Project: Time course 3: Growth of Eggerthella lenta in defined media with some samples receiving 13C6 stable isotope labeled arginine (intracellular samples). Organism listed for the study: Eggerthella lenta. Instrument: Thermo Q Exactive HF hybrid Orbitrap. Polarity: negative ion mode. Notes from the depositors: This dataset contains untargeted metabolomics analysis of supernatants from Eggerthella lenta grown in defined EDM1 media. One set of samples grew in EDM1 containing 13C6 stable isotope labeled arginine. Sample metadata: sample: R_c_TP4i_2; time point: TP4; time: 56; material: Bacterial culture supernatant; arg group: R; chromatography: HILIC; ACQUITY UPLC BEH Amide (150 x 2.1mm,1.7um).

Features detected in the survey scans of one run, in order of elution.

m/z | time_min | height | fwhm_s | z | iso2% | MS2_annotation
144.9236 | 1.03 | 1.6e7 | 1 | - | - |
116.9284 | 1.03 | 1.4e7 | 1 | - | - |
100.9337 | 1.03 | 1.0e7 | 1 | - | - |
99.9260 | 1.03 | 2.7e6 | 1 | 1 | - |
105.9896 | 1.03 | 2.5e6 | 1 | - | - |
90.9337 | 1.03 | 2.0e6 | 1 | - | - |
145.9238 | 1.03 | 1.8e6 | 1 | - | - |
146.9234 | 1.03 | 1.7e6 | 2 | 1 | 32 |
117.9287 | 1.03 | 1.6e6 | 1 | 1 | - |
85.9998 | 1.03 | 8.4e5 | 1 | - | - |
92.9291 | 1.03 | 7.9e5 | 1 | - | - |
134.8948 | 1.03 | 7.3e5 | 1 | - | - |
114.9343 | 1.03 | 6.5e5 | 1 | - | - |
194.9245 | 1.03 | 5.9e5 | 3 | - | - |
98.9394 | 1.03 | 5.5e5 | 1 | - | - |
116.0718 | 1.03 | 5.1e5 | 4 | - | - |
132.9236 | 1.03 | 3.9e5 | 1 | - | - |
209.9192 | 1.03 | 3.0e5 | 1 | - | - |
203.9369 | 1.03 | 2.8e5 | 2 | - | - |
89.9259 | 1.03 | 2.4e5 | 1 | - | - |
240.9025 | 1.03 | 2.1e5 | 1 | - | - |
226.9095 | 1.03 | 2.1e5 | 1 | - | - |
130.0874 | 1.04 | 1.1e6 | 3 | 1 | - |
173.9263 | 1.04 | 1.1e6 | 5 | - | - |
189.9318 | 1.04 | 4.1e5 | 8 | - | - |
299.2595 | 1.04 | 3.7e5 | 3 | 1 | - |
145.9418 | 1.04 | 2.9e5 | 3 | - | - |
207.9188 | 1.04 | 2.5e5 | 4 | - | - |
190.9286 | 1.05 | 5.5e6 | 6 | 1 | 29 |
231.9319 | 1.05 | 4.4e6 | 5 | - | - |
146.9387 | 1.05 | 3.7e6 | 6 | 1 | 2 |
138.0197 | 1.05 | 1.2e6 | 2 | - | - |
187.9420 | 1.05 | 8.1e5 | 5 | - | - |
102.9489 | 1.05 | 7.1e5 | 5 | - | - |
336.8591 | 1.05 | 4.9e5 | 3 | 1 | 45 |
232.9314 | 1.05 | 4.7e5 | 5 | 1 | - |
248.9221 | 1.05 | 4.5e5 | 5 | - | - |
132.8679 | 1.05 | 3.5e5 | 4 | - | - |
228.9698 | 1.05 | 3.4e5 | 5 | 1 | 30 |
188.9333 | 1.05 | 3.3e5 | 6 | - | - |
362.8758 | 1.05 | 2.9e5 | 15 | 1 | - |
134.8652 | 1.05 | 2.8e5 | 4 | - | - |
229.9374 | 1.05 | 2.5e5 | 5 | - | - |
164.0718 | 1.05 | 2.2e5 | 5 | - | - |
212.0753 | 1.06 | 5.2e6 | 20 | 1 | 4 |
253.1448 | 1.06 | 3.8e5 | 3 | 1 | - |
271.2282 | 1.06 | 2.6e5 | 3 | 1 | - |
144.0456 | 1.07 | 3.6e5 | 3 | - | - |
127.0401 | 1.07 | 2.0e5 | 3 | - | - |
293.1762 | 1.09 | 1.7e6 | 3 | 1 | - |
309.1712 | 1.09 | 9.9e5 | 3 | 1 | - | C17H25O5-
214.8802 | 1.09 | 3.7e5 | 4 | - | - |
372.1669 | 1.09 | 2.9e5 | 3 | 1 | - |
68.9958 | 1.09 | 2.7e5 | 5 | - | - |
184.0172 | 1.09 | 2.7e5 | 3 | - | - |
187.8611 | 1.09 | 2.4e5 | 3 | - | - |
241.8992 | 1.09 | 2.3e5 | 5 | - | - |
121.0296 | 1.10 | 5.0e6 | 3 | 1 | - |
162.9825 | 1.10 | 1.1e6 | 6 | - | - |
339.2656 | 1.11 | 7.9e5 | 2 | - | - |
243.1604 | 1.11 | 2.9e5 | 2 | - | - |
423.1643 | 1.11 | 2.3e5 | 3 | 1 | - |
339.2003 | 1.12 | 3.7e6 | 3 | 1 | 4 |
325.1847 | 1.12 | 3.0e6 | 3 | 1 | 4 | C18H29O3S-
91.0038 | 1.12 | 2.9e6 | 27 | - | - |
235.9263 | 1.12 | 1.9e6 | 3 | 1 | 2 |
311.1690 | 1.12 | 1.5e6 | 3 | 1 | 5 |
100.9337 | 1.12 | 1.4e6 | 7 | - | - |
299.9194 | 1.12 | 1.4e6 | 5 | 1 | - |
116.0354 | 1.12 | 7.4e5 | 5 | 1 | - |
254.8913 | 1.12 | 5.7e5 | 2 | - | - |
186.9038 | 1.12 | 5.4e5 | 3 | - | - |
265.1481 | 1.12 | 4.7e5 | 3 | - | - |
367.9067 | 1.12 | 3.7e5 | 4 | - | - |
297.1532 | 1.12 | 2.5e5 | 2 | - | - |
68.9958 | 1.13 | 1.2e7 | 2 | 1 | - |
226.9787 | 1.13 | 3.0e6 | 4 | 1 | - | C4HF6O4-
113.9890 | 1.13 | 1.7e6 | 5 | - | - |
309.9013 | 1.13 | 1.2e6 | 2 | 1 | - |
241.9139 | 1.13 | 1.0e6 | 4 | - | - |
112.9893 | 1.13 | 7.2e5 | 4 | 3 | - |
112.9902 | 1.13 | 6.1e5 | 5 | 3 | - |
212.9110 | 1.13 | 5.7e5 | 3 | - | - |
112.9804 | 1.13 | 4.7e5 | 2 | - | - |
396.8916 | 1.13 | 3.9e5 | 3 | - | - |
114.9899 | 1.13 | 3.6e5 | 4 | - | - |
248.9606 | 1.13 | 3.1e5 | 5 | - | - |
112.9931 | 1.13 | 2.3e5 | 2 | 3 | - |
112.9917 | 1.13 | 2.3e5 | 5 | 3 | - |
112.9875 | 1.14 | 1.4e6 | 4 | - | - |
113.0073 | 1.14 | 1.1e6 | 5 | - | - |
112.9628 | 1.14 | 1.1e6 | 3 | - | - |
117.0194 | 1.14 | 1.1e6 | 7 | 1 | - |
128.0354 | 1.14 | 1.1e6 | 7 | 1 | - |
112.9811 | 1.14 | 5.1e5 | 3 | - | - |
158.0824 | 1.14 | 3.9e5 | 9 | 1 | - |
130.9443 | 1.14 | 3.0e5 | 4 | - | - |
231.8850 | 1.14 | 2.4e5 | 4 | - | - |
118.0510 | 1.14 | 2.1e5 | 52 | - | - |
113.0059 | 1.15 | 3.4e5 | 4 | - | - |
